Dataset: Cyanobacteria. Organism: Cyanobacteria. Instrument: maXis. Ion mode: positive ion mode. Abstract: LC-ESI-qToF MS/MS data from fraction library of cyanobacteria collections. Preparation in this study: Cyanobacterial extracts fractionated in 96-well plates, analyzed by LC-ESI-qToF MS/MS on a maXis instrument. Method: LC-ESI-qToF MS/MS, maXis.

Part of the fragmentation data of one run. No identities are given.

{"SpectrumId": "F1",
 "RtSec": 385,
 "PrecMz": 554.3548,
 "peakList": [[127.034, 4], [165.078, 5], [168.103, 6], [178.079, 5], [182.078, 4], [184.105, 4], [188.070, 5], [217.119, 5], [223.133, 4], [242.094, 4], [291.003, 4], [296.863, 4], [301.170, 4], [336.148, 5], [344.191, 8], [347.825, 4], [354.858, 5], [358.198, 4], [370.972, 5], [382.837, 4], [384.228, 4], [389.279, 5], [419.176, 4], [427.774, 4], [440.011, 4], [453.055, 5], [462.770, 4], [486.801, 4], [490.825, 4], [528.305, 5], [536.346, 4], [538.916, 6], [550.341, 4], [551.353, 87], [552.359, 54], [554.355, 100]]}

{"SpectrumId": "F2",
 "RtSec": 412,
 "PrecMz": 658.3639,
 "peakList": [[109.086, 4], [114.051, 5], [121.063, 4], [123.037, 4], [126.063, 4], [137.020, 4], [158.963, 4], [168.100, 4], [182.119, 12], [189.139, 4], [190.048, 4], [208.101, 4], [208.911, 5], [223.144, 4], [235.144, 4], [237.108, 16], [274.098, 4], [285.257, 5], [295.163, 6], [301.192, 5], [317.145, 7], [335.163, 4], [336.259, 4], [341.201, 4], [342.729, 4], [355.290, 4], [384.218, 6], [477.080, 4], [489.074, 4], [498.255, 4], [498.317, 5], [545.310, 4], [655.301, 5], [656.299, 5], [656.366, 4], [658.367, 100]]}

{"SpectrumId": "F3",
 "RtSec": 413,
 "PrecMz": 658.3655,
 "peakList": [[111.069, 6], [154.122, 5], [160.033, 5], [164.106, 6], [182.117, 24], [191.087, 4], [223.164, 5], [237.112, 21], [238.115, 6], [283.110, 5], [285.243, 5], [295.171, 5], [310.993, 5], [317.156, 8], [317.219, 5], [319.157, 5], [322.178, 4], [336.171, 4], [364.142, 4], [364.210, 10], [384.210, 7], [386.232, 6], [416.238, 5], [447.185, 5], [453.895, 5], [457.505, 5], [498.268, 4], [544.294, 10], [566.884, 5], [570.294, 7], [583.320, 6], [602.166, 5], [609.300, 4], [655.284, 5], [656.065, 5], [658.366, 100]]}

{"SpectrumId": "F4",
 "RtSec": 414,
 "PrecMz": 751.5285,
 "peakList": [[177.112, 8], [203.055, 7], [222.134, 7], [226.952, 8], [280.165, 6], [314.268, 9], [320.990, 8], [341.198, 8], [402.923, 7], [442.314, 8], [451.347, 6], [466.523, 6], [469.288, 17], [470.300, 5], [475.033, 6], [480.907, 6], [492.869, 6], [495.271, 6], [495.333, 7], [497.311, 6], [505.104, 7], [525.324, 10], [587.430, 7], [604.310, 8], [613.175, 6], [664.007, 9], [668.326, 7], [702.269, 8], [709.961, 6], [729.661, 9], [735.844, 6], [751.532, 100]]}

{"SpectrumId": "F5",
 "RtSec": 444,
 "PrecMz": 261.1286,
 "peakList": [[128.945, 6], [130.091, 9], [136.976, 6], [137.953, 8], [177.128, 6], [183.090, 6], [217.147, 8], [219.177, 6], [233.135, 8], [242.155, 7], [243.091, 6], [243.177, 6], [253.076, 6], [258.284, 7], [259.281, 13], [261.131, 100]]}

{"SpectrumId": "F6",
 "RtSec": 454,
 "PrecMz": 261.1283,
 "peakList": [[101.953, 7], [141.012, 10], [185.042, 7], [201.130, 12], [205.128, 7], [219.095, 6], [251.036, 9], [259.080, 5], [259.161, 6], [259.279, 7], [261.131, 100]]}

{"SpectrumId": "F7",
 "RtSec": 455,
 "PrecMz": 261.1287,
 "peakList": [[125.988, 7], [130.096, 10], [132.057, 7], [183.058, 7], [187.889, 10], [197.977, 7], [219.101, 7], [237.114, 7], [257.825, 11], [259.079, 6], [259.116, 8], [259.208, 5], [259.278, 11], [261.130, 100]]}

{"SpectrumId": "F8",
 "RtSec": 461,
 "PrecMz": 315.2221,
 "peakList": [[120.103, 7], [141.124, 10], [173.065, 9], [195.781, 7], [218.957, 7], [236.092, 8], [243.088, 6], [255.959, 7], [257.158, 6], [275.033, 6], [275.126, 6], [275.245, 8], [277.209, 9], [287.218, 7], [313.178, 6], [313.216, 19], [313.273, 6], [313.360, 7], [315.225, 100]]}

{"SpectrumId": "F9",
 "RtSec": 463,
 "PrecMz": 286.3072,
 "peakList": [[91.058, 41], [127.151, 45], [134.127, 41], [135.117, 60], [146.121, 52], [200.195, 47], [209.108, 48], [216.922, 45], [227.877, 56], [227.916, 45], [237.120, 83], [240.224, 39], [243.128, 45], [253.163, 51], [268.296, 37], [282.102, 42], [284.296, 39], [284.326, 100]]}

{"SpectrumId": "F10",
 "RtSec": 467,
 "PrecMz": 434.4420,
 "peakList": [[98.982, 17], [140.144, 100], [141.147, 15], [200.970, 16], [210.994, 18], [216.090, 17], [237.004, 17], [243.132, 17], [246.150, 18], [286.311, 18], [288.926, 17], [294.318, 14], [302.213, 14], [313.283, 16], [334.367, 23], [351.385, 24], [363.868, 19], [386.184, 17], [401.657, 14], [405.270, 23], [407.432, 46], [408.432, 21], [408.882, 20], [432.204, 17], [432.254, 16], [432.738, 19]]}

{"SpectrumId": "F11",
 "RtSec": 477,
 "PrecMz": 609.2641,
 "peakList": [[220.931, 53], [251.018, 74], [254.974, 66], [299.047, 69], [313.269, 71], [355.285, 64], [362.920, 61], [404.938, 66], [427.811, 56], [448.228, 64], [450.290, 58], [471.261, 55], [471.935, 58], [475.215, 66], [477.220, 55], [485.262, 78], [487.258, 84], [503.246, 100], [504.262, 52], [506.889, 57], [508.296, 52], [515.247, 91], [516.243, 71], [521.261, 66], [531.245, 62], [532.256, 90], [532.387, 65], [541.217, 75], [550.260, 61], [551.255, 56], [559.232, 78], [560.272, 65], [591.267, 77], [595.401, 58], [607.287, 53], [607.591, 55]]}

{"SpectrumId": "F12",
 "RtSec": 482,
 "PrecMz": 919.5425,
 "peakList": [[148.931, 46], [203.099, 30], [257.179, 29], [286.253, 27], [288.918, 33], [300.982, 36], [302.967, 30], [321.244, 28], [337.147, 33], [362.925, 30], [363.142, 27], [379.859, 27], [401.258, 31], [405.100, 32], [426.034, 29], [481.900, 33], [527.348, 27], [613.774, 25], [615.426, 30], [657.730, 29], [658.342, 25], [665.595, 37], [677.976, 75], [725.522, 25], [727.456, 43], [728.453, 28], [789.427, 25], [790.000, 90], [802.443, 36], [807.437, 27], [828.897, 34], [841.748, 29], [888.285, 26], [892.262, 41], [908.445, 26], [919.545, 100]]}

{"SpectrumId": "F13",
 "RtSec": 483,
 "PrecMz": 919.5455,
 "peakList": [[99.047, 46], [158.961, 33], [169.036, 44], [226.951, 60], [246.955, 56], [267.932, 30], [270.976, 37], [290.921, 36], [294.946, 37], [323.907, 30], [343.235, 35], [366.947, 35], [398.175, 37], [403.017, 31], [499.212, 43], [509.866, 31], [556.275, 33], [565.951, 31], [612.031, 33], [617.491, 32], [629.493, 32], [660.335, 32], [677.978, 51], [694.051, 36], [713.302, 49], [727.464, 58], [747.419, 32], [782.111, 38], [787.238, 42], [787.908, 33], [789.415, 34], [789.979, 61], [837.477, 33], [841.235, 38], [871.461, 47], [919.553, 100]]}

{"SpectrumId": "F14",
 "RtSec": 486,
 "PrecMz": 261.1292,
 "peakList": [[111.042, 6], [125.945, 6], [161.944, 7], [181.079, 6], [232.179, 6], [238.149, 5], [238.942, 6], [244.186, 7], [245.098, 5], [245.238, 5], [250.903, 5], [257.095, 5], [258.255, 7], [259.086, 11], [259.192, 6], [259.291, 15], [261.131, 100]]}

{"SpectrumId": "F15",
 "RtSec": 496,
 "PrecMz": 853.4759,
 "peakList": [[133.981, 7], [169.033, 8], [226.948, 7], [227.969, 9], [269.235, 7], [301.095, 8], [312.946, 7], [314.278, 7], [373.906, 8], [377.187, 9], [387.209, 7], [495.558, 9], [531.259, 9], [555.282, 7], [569.050, 7], [570.865, 8], [577.276, 7], [583.877, 7], [618.912, 7], [621.429, 9], [629.499, 9], [630.898, 11], [647.182, 7], [699.419, 7], [719.961, 9], [739.880, 8], [753.956, 7], [781.506, 8], [785.499, 7], [787.178, 7], [792.305, 7], [804.565, 8], [835.460, 8], [851.494, 7], [851.601, 17], [853.479, 100]]}

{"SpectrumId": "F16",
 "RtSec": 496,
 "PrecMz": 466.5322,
 "peakList": [[149.020, 6], [214.250, 5], [235.131, 6], [239.138, 5], [240.892, 6], [242.280, 6], [255.251, 5], [276.140, 5], [327.942, 6], [373.229, 8], [385.208, 5], [443.222, 6], [463.283, 7], [464.310, 8], [466.534, 100]]}

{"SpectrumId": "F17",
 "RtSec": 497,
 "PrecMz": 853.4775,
 "peakList": [[193.127, 6], [226.947, 10], [247.201, 5], [269.996, 6], [274.932, 7], [288.932, 6], [292.918, 7], [313.285, 5], [314.080, 6], [314.279, 5], [317.219, 5], [329.240, 5], [360.914, 5], [410.280, 5], [447.930, 6], [450.831, 6], [469.286, 5], [511.715, 5], [525.839, 7], [531.914, 5], [619.982, 6], [646.428, 5], [650.881, 5], [705.810, 5], [711.381, 5], [713.840, 6], [727.158, 5], [755.459, 7], [788.931, 5], [794.877, 5], [806.485, 5], [851.161, 6], [851.404, 5], [851.483, 6], [851.565, 7], [853.478, 100]]}

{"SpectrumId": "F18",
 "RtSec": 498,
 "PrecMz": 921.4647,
 "peakList": [[158.963, 27], [226.955, 39], [243.952, 39], [270.081, 40], [337.134, 45], [356.912, 32], [365.308, 42], [371.218, 33], [481.121, 27], [522.905, 32], [565.979, 32], [574.187, 33], [583.254, 27], [617.240, 32], [673.498, 38], [677.969, 45], [700.213, 32], [731.187, 29], [761.343, 37], [787.948, 33], [791.012, 34], [801.447, 28], [809.380, 28], [819.275, 30], [839.384, 34], [841.270, 28], [849.374, 28], [849.954, 28], [853.480, 100], [854.482, 71], [855.816, 30], [858.514, 28], [896.261, 28], [918.662, 36], [919.563, 82], [921.457, 68]]}

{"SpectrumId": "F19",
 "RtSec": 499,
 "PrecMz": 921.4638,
 "peakList": [[134.016, 41], [158.161, 53], [167.008, 56], [173.013, 34], [270.984, 35], [355.984, 40], [371.218, 38], [411.155, 37], [430.907, 63], [472.333, 32], [475.161, 41], [515.896, 35], [535.463, 35], [545.304, 34], [548.398, 33], [558.380, 36], [563.403, 35], [584.257, 39], [591.463, 38], [671.322, 34], [674.501, 66], [717.108, 38], [721.136, 33], [735.390, 41], [761.130, 41], [782.385, 35], [786.023, 42], [791.015, 69], [794.395, 37], [835.458, 43], [853.478, 100], [854.499, 45], [855.479, 37], [900.519, 33], [917.138, 37], [917.584, 35]]}

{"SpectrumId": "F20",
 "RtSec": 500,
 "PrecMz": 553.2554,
 "peakList": [[207.169, 5], [223.146, 5], [226.944, 5], [285.115, 5], [288.927, 5], [303.089, 5], [303.935, 5], [336.918, 5], [350.900, 5], [352.912, 6], [353.192, 7], [355.255, 6], [359.909, 6], [385.180, 6], [405.250, 6], [419.174, 5], [464.192, 6], [465.238, 5], [477.839, 5], [493.257, 5], [509.853, 5], [530.822, 5], [534.282, 6], [536.886, 5], [550.364, 5], [550.619, 4], [551.346, 13], [551.624, 10], [553.256, 100]]}

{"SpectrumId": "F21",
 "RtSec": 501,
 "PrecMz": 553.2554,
 "peakList": [[112.049, 3], [135.005, 3], [221.129, 4], [227.217, 4], [239.149, 3], [280.164, 3], [283.256, 3], [288.912, 3], [321.063, 4], [334.010, 3], [343.917, 3], [390.169, 4], [414.298, 3], [416.869, 3], [418.780, 3], [419.183, 3], [424.893, 3], [443.124, 3], [467.682, 4], [479.157, 3], [492.889, 4], [496.868, 3], [500.288, 3], [513.132, 3], [529.987, 3], [531.264, 4], [532.264, 3], [536.446, 3], [544.837, 3], [548.386, 3], [549.480, 4], [550.634, 6], [551.208, 4], [551.353, 5], [551.648, 3], [553.255, 100]]}

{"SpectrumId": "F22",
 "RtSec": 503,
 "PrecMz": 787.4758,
 "peakList": [[148.939, 9], [226.952, 15], [256.966, 11], [273.189, 8], [296.921, 8], [316.874, 9], [335.211, 9], [362.946, 8], [373.140, 10], [442.856, 9], [476.509, 8], [507.909, 8], [523.604, 8], [533.348, 8], [534.359, 8], [534.398, 8], [553.252, 8], [595.371, 32], [596.380, 11], [597.403, 10], [601.724, 10], [619.797, 8], [637.554, 8], [658.338, 8], [663.830, 11], [675.342, 18], [676.342, 11], [677.794, 8], [712.536, 10], [741.312, 9], [773.803, 9], [785.395, 8], [785.480, 8], [785.580, 9], [785.914, 10], [787.468, 100]]}

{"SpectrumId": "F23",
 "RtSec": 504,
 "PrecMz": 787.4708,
 "peakList": [[158.964, 7], [167.142, 9], [242.946, 10], [273.229, 8], [321.153, 8], [323.081, 10], [331.184, 7], [345.181, 8], [356.347, 7], [362.935, 8], [365.311, 7], [367.188, 8], [386.258, 10], [410.791, 11], [429.891, 7], [448.948, 9], [497.663, 8], [508.331, 8], [525.391, 8], [569.116, 9], [577.404, 8], [582.881, 12], [595.385, 34], [596.376, 7], [597.383, 8], [601.510, 8], [611.283, 8], [654.769, 7], [657.399, 10], [675.350, 23], [721.188, 8], [739.987, 10], [767.505, 10], [783.502, 9], [784.466, 7], [787.473, 100]]}

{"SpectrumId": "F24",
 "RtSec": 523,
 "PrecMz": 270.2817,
 "peakList": [[98.027, 8], [128.952, 7], [135.009, 9], [137.139, 12], [158.192, 8], [158.956, 9], [181.125, 12], [230.013, 9], [268.120, 8], [268.179, 8], [270.279, 100]]}

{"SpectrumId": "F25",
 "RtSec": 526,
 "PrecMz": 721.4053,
 "peakList": [[172.118, 5], [213.928, 4], [226.953, 5], [249.943, 5], [264.233, 4], [269.145, 5], [291.230, 7], [297.094, 6], [326.122, 9], [387.163, 6], [430.912, 4], [457.207, 4], [458.210, 5], [466.528, 4], [477.241, 5], [507.334, 3], [522.387, 4], [523.151, 5], [554.251, 4], [583.660, 4], [595.272, 5], [609.278, 9], [630.063, 4], [635.280, 4], [654.989, 7], [658.915, 4], [706.412, 5], [719.518, 5], [721.403, 100]]}

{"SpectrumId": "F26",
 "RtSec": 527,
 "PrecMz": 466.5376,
 "peakList": [[58.022, 2], [127.037, 2], [214.251, 2], [221.907, 2], [240.267, 2], [242.278, 2], [243.286, 1], [255.246, 1], [265.963, 2], [271.310, 2], [285.160, 2], [313.201, 2], [318.334, 1], [327.932, 2], [329.252, 2], [330.209, 2], [332.160, 2], [332.942, 1], [343.108, 2], [373.134, 2], [378.382, 1], [406.153, 2], [448.276, 1], [448.461, 1], [461.172, 1], [463.286, 2], [463.345, 1], [463.503, 2], [463.772, 3], [464.213, 1], [464.296, 1], [464.382, 2], [464.431, 1], [464.751, 2], [466.535, 100]]}

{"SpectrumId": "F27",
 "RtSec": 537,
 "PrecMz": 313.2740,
 "peakList": [[143.884, 9], [158.965, 8], [192.094, 7], [193.085, 6], [225.177, 9], [232.887, 6], [239.237, 17], [252.942, 6], [257.243, 8], [257.870, 7], [260.846, 6], [295.261, 7], [296.195, 9], [297.260, 6], [310.224, 8], [311.128, 6], [311.163, 7], [311.223, 8], [311.256, 8], [313.274, 100]]}

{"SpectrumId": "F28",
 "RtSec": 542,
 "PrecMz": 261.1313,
 "peakList": [[132.986, 9], [172.119, 12], [185.831, 10], [217.152, 12], [217.192, 10], [231.021, 9], [236.206, 7], [259.076, 10], [259.127, 7], [259.281, 8], [261.132, 100]]}

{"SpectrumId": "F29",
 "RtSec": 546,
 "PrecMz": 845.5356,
 "peakList": [[97.035, 9], [177.016, 7], [185.032, 7], [227.134, 9], [252.970, 8], [267.283, 8], [268.963, 7], [280.131, 7], [288.923, 7], [303.234, 7], [313.274, 15], [335.255, 9], [337.214, 8], [339.303, 7], [346.294, 8], [371.163, 7], [444.248, 9], [456.279, 7], [457.120, 7], [457.286, 7], [494.556, 7], [497.295, 13], [499.295, 6], [525.349, 6], [579.255, 6], [587.235, 7], [617.506, 9], [663.359, 7], [735.436, 7], [777.548, 100], [778.551, 64], [779.548, 17], [780.557, 9], [800.562, 8], [843.533, 7], [845.536, 11]]}

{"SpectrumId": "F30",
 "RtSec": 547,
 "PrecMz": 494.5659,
 "peakList": [[111.047, 9], [116.050, 7], [133.082, 10], [149.148, 11], [172.118, 6], [186.130, 8], [212.065, 12], [217.115, 10], [226.958, 12], [243.237, 7], [269.214, 8], [286.045, 11], [287.963, 8], [288.925, 7], [306.109, 13], [319.195, 7], [337.188, 9], [352.105, 8], [355.210, 7], [361.858, 7], [395.168, 10], [397.172, 8], [415.189, 7], [431.091, 9], [437.225, 6], [454.368, 7], [455.125, 23], [456.135, 11], [457.127, 29], [457.180, 8], [459.407, 8], [479.397, 8], [489.802, 7], [491.287, 9], [492.548, 8], [494.566, 100]]}

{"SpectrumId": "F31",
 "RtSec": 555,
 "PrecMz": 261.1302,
 "peakList": [[192.939, 6], [199.134, 15], [208.248, 6], [217.146, 6], [219.990, 6], [223.007, 8], [237.996, 5], [259.281, 7], [261.130, 100]]}

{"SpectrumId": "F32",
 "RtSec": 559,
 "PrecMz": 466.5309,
 "peakList": [[92.055, 2], [133.085, 2], [155.062, 2], [158.986, 2], [242.280, 5], [243.283, 2], [260.916, 2], [264.932, 2], [265.976, 2], [282.255, 2], [307.182, 2], [330.923, 2], [334.818, 1], [366.163, 1], [379.135, 2], [386.230, 2], [422.801, 2], [423.152, 2], [423.803, 2], [425.156, 2], [443.171, 2], [461.781, 1], [463.302, 5], [463.781, 7], [464.153, 1], [464.272, 2], [464.315, 2], [464.453, 1], [466.535, 100]]}

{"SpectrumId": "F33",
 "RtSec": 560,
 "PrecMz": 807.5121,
 "peakList": [[111.040, 9], [158.964, 9], [165.089, 9], [200.942, 7], [226.949, 14], [230.990, 7], [247.178, 7], [264.926, 7], [271.144, 9], [301.214, 8], [318.953, 8], [333.202, 9], [350.170, 7], [385.237, 9], [397.327, 8], [421.138, 7], [421.195, 8], [426.910, 7], [466.819, 7], [497.309, 21], [562.293, 7], [578.471, 7], [579.428, 8], [586.446, 10], [595.259, 7], [605.122, 7], [613.046, 7], [645.453, 7], [673.002, 7], [693.418, 7], [695.447, 7], [762.475, 8], [803.832, 7], [805.407, 7], [805.503, 23], [807.523, 100]]}

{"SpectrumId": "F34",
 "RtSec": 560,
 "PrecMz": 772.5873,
 "peakList": [[107.084, 16], [111.078, 18], [125.132, 14], [127.039, 13], [145.074, 13], [155.070, 13], [226.952, 26], [238.061, 15], [263.241, 25], [293.056, 17], [296.198, 17], [313.274, 73], [314.278, 33], [315.272, 14], [320.201, 17], [332.224, 13], [337.274, 73], [338.273, 14], [350.900, 14], [362.931, 17], [430.932, 17], [475.333, 23], [494.570, 13], [497.308, 100], [497.435, 13], [521.314, 73], [567.878, 13], [575.498, 19], [575.530, 45], [576.499, 22], [577.467, 13], [593.527, 14], [615.505, 15], [682.377, 16], [738.538, 19], [772.578, 17]]}

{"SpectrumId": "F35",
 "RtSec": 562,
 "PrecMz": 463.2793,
 "peakList": [[167.009, 63], [230.038, 68], [242.283, 71], [243.283, 69], [268.236, 71], [317.810, 61], [379.903, 65], [395.231, 71], [417.320, 71], [439.251, 61], [458.534, 63], [460.798, 60], [461.157, 77], [461.287, 100], [461.379, 63]]}

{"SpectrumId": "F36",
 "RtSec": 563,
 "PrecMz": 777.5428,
 "peakList": [[145.048, 2], [203.054, 1], [217.114, 1], [239.244, 2], [272.192, 1], [293.062, 1], [313.272, 3], [314.287, 2], [337.279, 1], [338.276, 1], [355.247, 1], [403.320, 1], [407.856, 1], [421.308, 1], [433.991, 1], [469.279, 1], [475.326, 1], [495.087, 1], [497.309, 19], [498.168, 1], [498.314, 4], [499.316, 1], [502.828, 1], [521.307, 8], [521.407, 1], [522.317, 2], [531.105, 1], [583.336, 1], [612.547, 1], [613.498, 1], [666.909, 1], [723.122, 1], [758.594, 1], [774.529, 1], [775.454, 1], [777.547, 100]]}

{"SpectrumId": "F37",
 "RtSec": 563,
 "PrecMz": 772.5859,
 "peakList": [[97.026, 11], [116.055, 12], [147.156, 11], [155.179, 13], [158.971, 14], [193.166, 15], [226.947, 23], [226.968, 10], [245.226, 11], [262.248, 12], [313.273, 83], [313.342, 11], [314.275, 21], [331.302, 13], [337.202, 12], [337.278, 20], [449.124, 12], [465.288, 11], [473.309, 12], [484.835, 12], [497.308, 100], [497.369, 11], [498.217, 11], [499.334, 11], [499.430, 12], [499.901, 14], [521.304, 68], [557.499, 14], [566.900, 12], [566.943, 16], [575.505, 24], [576.518, 34], [615.470, 11], [653.445, 10], [693.851, 10], [770.835, 14]]}

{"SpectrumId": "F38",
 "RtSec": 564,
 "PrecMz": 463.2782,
 "peakList": [[155.075, 66], [155.144, 73], [177.115, 63], [194.058, 59], [226.117, 66], [242.284, 59], [259.917, 61], [380.179, 58], [397.187, 97], [424.147, 73], [444.394, 71], [448.370, 69], [460.247, 100], [461.161, 61], [461.228, 86]]}

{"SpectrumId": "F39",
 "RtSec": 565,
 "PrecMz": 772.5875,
 "peakList": [[95.088, 11], [109.103, 10], [133.101, 12], [139.145, 10], [158.966, 18], [189.161, 10], [226.946, 32], [232.983, 10], [239.242, 16], [243.085, 9], [263.239, 11], [263.263, 11], [264.239, 9], [268.261, 10], [275.256, 11], [293.825, 13], [301.203, 10], [313.275, 72], [314.276, 18], [331.286, 11], [337.269, 100], [338.278, 17], [379.177, 15], [383.271, 12], [390.157, 13], [434.895, 12], [497.305, 72], [521.308, 51], [557.414, 10], [566.892, 14], [575.505, 20], [593.510, 14], [616.517, 10], [621.288, 14], [642.557, 10], [763.038, 10]]}

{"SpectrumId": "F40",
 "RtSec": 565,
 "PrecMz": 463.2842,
 "peakList": [[132.989, 74], [168.067, 67], [214.152, 72], [226.958, 72], [242.289, 80], [291.243, 87], [346.182, 100], [381.190, 89], [393.224, 74], [435.920, 70], [439.221, 83], [461.079, 85], [461.299, 70]]}
